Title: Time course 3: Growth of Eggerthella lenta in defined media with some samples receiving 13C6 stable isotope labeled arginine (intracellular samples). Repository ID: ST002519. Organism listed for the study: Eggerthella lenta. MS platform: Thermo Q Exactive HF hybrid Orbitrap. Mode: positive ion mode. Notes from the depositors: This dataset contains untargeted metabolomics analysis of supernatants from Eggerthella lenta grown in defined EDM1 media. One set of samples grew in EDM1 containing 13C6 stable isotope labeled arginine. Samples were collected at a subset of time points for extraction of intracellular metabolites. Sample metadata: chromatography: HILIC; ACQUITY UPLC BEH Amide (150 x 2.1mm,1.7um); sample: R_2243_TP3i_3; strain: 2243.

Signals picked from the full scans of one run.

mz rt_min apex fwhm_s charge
214.0359 5.93 1.8e5 7 -
161.0923 5.93 1.7e5 4 -
196.2197 5.93 7.8e4 17 -
60.0447 5.93 4.7e5 24 -
90.0551 5.93 4.0e5 42 -
314.1812 5.93 1.5e5 5 -
214.0501 5.93 7.5e4 4 -
133.0319 5.93 4.0e4 50 -
196.1615 5.94 2.3e5 8 -
214.1434 5.94 1.7e5 3 -
343.2122 5.94 5.1e4 72 -
154.1088 5.95 1.0e5 3 -
196.1531 5.95 5.0e4 4 -
172.1195 5.97 1.1e5 3 -
227.2197 5.97 4.1e4 9 -
215.0349 5.97 4.0e4 21 -
198.1947 5.97 7.2e4 19 -
214.0426 5.97 5.2e4 10 -
118.0687 5.97 4.1e4 22 -
214.1497 6.00 2.7e5 14 -
226.0904 6.00 7.9e4 3 -
61.0399 6.02 2.2e5 16 -
78.0423 6.02 4.6e4 9 -
158.0193 6.02 4.0e4 3 -
214.1090 6.02 4.1e5 6 -
60.0640 6.02 3.3e5 23 -
214.0298 6.02 2.6e5 7 -
73.0762 6.02 2.1e5 52 -
196.1868 6.02 7.0e4 7 -
106.0500 6.02 4.9e4 10 -
214.3105 6.02 4.2e4 4 -
158.0239 6.04 1.2e5 5 -
214.1227 6.04 7.0e4 11 -
214.0538 6.04 6.3e4 9 -
158.1654 6.04 4.5e4 51 -
273.2072 6.05 5.5e4 3 -
196.1176 6.05 5.5e4 4 -
254.2233 6.06 6.0e4 14 -
330.9158 6.06 4.9e4 10 -
141.9653 6.06 4.6e4 14 -
224.1285 6.07 1.7e5 4 -
119.0857 6.07 6.7e4 29 -
214.1293 6.07 5.4e4 12 -
103.0867 6.07 4.2e4 8 -
90.0915 6.08 1.2e5 6 -
214.0603 6.08 1.0e5 9 -
214.1122 6.09 2.1e5 8 -
258.1270 6.09 8.5e4 23 -
77.0390 6.11 6.4e5 7 -
214.0321 6.11 3.1e5 30 -
198.1769 6.11 2.4e5 7 -
142.0040 6.11 1.8e5 35 -
235.1186 6.11 1.0e5 4 -
231.1295 6.11 6.7e4 9 -
118.0674 6.11 6.2e4 7 -
196.1805 6.12 2.0e5 16 -
362.7596 6.12 2.0e5 4 2
198.1960 6.12 8.2e4 18 -
197.1678 6.12 7.9e4 9 -
242.1763 6.12 7.2e4 3 -
196.1196 6.12 6.6e4 23 -
158.0349 6.12 4.6e4 4 -
200.9723 6.12 3.9e4 21 -
196.1591 6.14 1.8e5 4 -
214.0637 6.14 1.5e5 4 -
214.1192 6.14 1.1e5 15 -
336.5682 6.14 9.2e4 3 -
214.0569 6.14 8.1e4 4 -
159.0267 6.14 5.0e4 12 -
140.0900 6.15 5.6e5 4 1
384.7727 6.15 4.8e5 4 2
256.8512 6.15 1.6e5 5 3
504.3488 6.15 4.6e4 4 -
351.2439 6.16 2.7e5 4 3
526.3622 6.16 1.4e5 5 2
197.1686 6.16 7.2e4 8 -
196.2222 6.16 6.4e4 5 -
562.3436 6.16 5.2e4 21 -
263.6843 6.16 4.5e4 2 -
120.1018 6.17 3.1e5 4 -
74.0929 6.17 4.4e4 9 -
77.0390 6.18 6.4e5 4 1
221.1702 6.18 5.0e5 4 2
98.0714 6.18 1.8e5 4 -
211.1437 6.18 7.7e4 3 -
117.0791 6.18 4.6e4 4 -
214.1156 6.19 1.7e5 7 -
137.0460 6.19 6.8e4 3 -
231.1302 6.19 6.5e4 20 -
158.0351 6.19 4.8e4 5 -
106.0497 6.19 4.8e4 4 -
265.1775 6.20 9.5e4 33 -
445.6364 6.20 9.4e4 5 3
334.4791 6.20 5.2e4 5 -
61.0529 6.21 3.0e5 3 -
199.1574 6.22 1.4e5 3 -
485.3587 6.22 1.0e5 3 1
196.1514 6.22 7.3e4 25 -
170.0926 6.23 1.1e5 4 -
214.1293 6.23 7.1e4 7 -
213.9674 6.23 4.7e4 20 -
239.1388 6.24 1.1e5 3 -
214.0602 6.24 1.0e5 6 -
214.0376 6.24 7.4e4 7 -
74.0940 6.24 7.0e4 18 -
195.1234 6.24 6.8e4 11 -
76.0758 6.25 4.6e5 2 -
207.1129 6.26 1.4e5 4 -
228.2324 6.26 4.1e4 26 -
225.1231 6.27 1.7e5 11 -
93.0739 6.27 7.9e4 5 -
77.0390 6.28 6.9e5 6 -
217.0980 6.28 7.7e4 40 -
214.1125 6.29 3.5e5 3 -
196.1592 6.30 2.0e5 42 -
196.1837 6.30 7.5e4 15 -
200.0744 6.30 6.2e4 12 -
194.1388 6.30 4.9e4 12 -
214.0421 6.30 4.4e4 9 -
95.0493 6.31 1.9e5 123 -
158.0196 6.31 4.2e4 9 -
261.1271 6.32 2.0e5 5 -
196.1797 6.32 1.7e5 11 -
90.0551 6.33 4.0e5 5 -
214.1494 6.33 2.9e5 9 -
196.2216 6.33 6.1e4 9 -
106.0500 6.33 5.6e4 9 -
197.1291 6.34 6.5e4 2 -
168.9199 6.34 3.9e4 25 -
122.0966 6.35 7.3e4 14 -
219.0482 6.35 5.3e4 44 -
239.1496 6.35 3.9e4 20 -
198.1814 6.36 1.7e5 5 -
214.1408 6.36 8.3e4 6 -
146.1179 6.36 6.4e4 4 -
239.1390 6.36 5.9e4 3 -
136.0971 6.36 5.4e4 5 -
198.1770 6.37 2.4e5 22 -
120.0657 6.37 2.3e5 83 -
214.0672 6.37 1.9e5 6 -
270.1551 6.37 1.6e5 5 -
214.1225 6.37 7.6e4 6 -
196.1194 6.37 6.0e4 16 -
118.0702 6.37 4.3e4 11 -
115.0868 6.38 4.0e5 11 -
173.1286 6.38 2.4e5 4 -
253.1280 6.38 1.1e5 4 -
197.1681 6.38 8.0e4 13 -
214.0495 6.38 7.4e4 4 -
159.0267 6.38 5.6e4 25 -
209.9460 6.38 5.5e4 41 -
214.2042 6.38 4.9e4 23 -
215.0807 6.39 7.6e4 6 -
208.1810 6.39 6.1e4 69 -
152.0569 6.39 4.6e4 10 -
60.0446 6.40 3.4e5 7 -
106.0864 6.40 2.7e5 16 -
215.1037 6.40 8.5e4 4 -
142.0977 6.40 6.2e4 9 -
214.0705 6.41 4.3e5 5 1
196.1615 6.41 1.9e5 16 -
196.1524 6.42 7.8e4 6 -
64.0160 6.43 6.6e4 23 -
215.1053 6.44 1.1e5 13 -
214.9772 6.44 8.3e4 13 -
198.1963 6.44 7.3e4 9 -
77.0389 6.46 6.7e5 4 -
214.0349 6.46 2.6e5 12 -
214.0671 6.46 2.5e5 9 -
120.0810 6.46 2.5e5 107 -
196.1805 6.46 1.8e5 8 -
193.9300 6.46 5.9e4 56 -
106.0500 6.46 4.8e4 13 -
158.0348 6.46 4.4e4 12 -
214.1090 6.47 3.7e5 10 -
60.0446 6.47 2.7e5 8 -
214.1190 6.47 1.1e5 5 -
214.0569 6.47 8.3e4 13 -
118.0688 6.47 5.6e4 21 -
232.1140 6.48 4.7e4 4 -
145.1337 6.49 1.6e5 4 -
180.1020 6.50 1.5e5 4 -
197.1680 6.51 7.7e4 10 -
234.9563 6.51 5.7e4 53 -
195.1234 6.51 5.3e4 14 -
190.1073 6.52 4.5e4 3 -
215.1509 6.52 4.0e4 37 -
198.1769 6.53 2.3e5 3 -
216.0811 6.53 1.1e5 11 -
215.0807 6.53 8.4e4 11 -
213.2077 6.53 7.9e4 10 -
231.1031 6.53 7.0e4 33 -
233.1218 6.53 5.8e4 6 -
371.3162 6.53 4.6e4 27 -
70.0653 6.55 2.8e5 6 -
146.1178 6.55 2.5e5 5 -
100.1122 6.55 2.3e5 30 -
76.0758 6.55 1.6e5 3 -
260.1512 6.55 6.0e4 50 -
132.1045 6.55 5.3e4 24 -
